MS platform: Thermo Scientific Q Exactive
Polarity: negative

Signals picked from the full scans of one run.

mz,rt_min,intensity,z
236.980,12.62,1.5e5,-
123.989,12.64,3.7e5,-
288.109,12.66,1.6e5,-
144.066,12.66,1.4e5,-
296.942,12.66,1.4e5,-
159.015,12.74,1.3e5,-
133.064,12.77,3.2e5,-
664.117,12.78,2.5e5,-
322.088,12.78,1.3e5,-
342.074,12.78,2.0e5,-
347.103,12.81,3.6e5,1
133.063,12.82,4.8e5,-
205.072,12.82,1.8e5,-
132.964,12.83,4.7e5,-
115.007,12.83,2.3e5,-
410.563,12.84,1.5e5,2
156.991,12.85,5.7e5,-
203.028,12.85,3.7e5,-
302.045,12.85,2.6e5,1
235.953,12.86,2.8e5,-
278.000,12.86,1.3e5,-
200.054,12.87,5.7e5,-
135.050,12.87,3.0e5,-
217.992,12.88,5.7e5,-
259.091,12.88,1.8e5,-
202.033,12.88,1.5e5,-
158.043,12.89,1.9e5,-
72.993,12.90,3.3e5,-
231.023,12.90,3.2e5,-
260.058,12.91,3.8e5,1
103.040,12.91,2.8e5,-
72.009,12.93,5.6e5,-
123.902,12.93,4.3e5,-
116.007,12.93,2.3e5,-
294.013,12.93,1.7e5,-
74.024,12.94,6.8e5,-
386.033,12.94,3.0e5,-
194.039,12.94,1.5e5,-
262.093,12.94,4.0e5,1
287.086,12.94,1.5e5,-
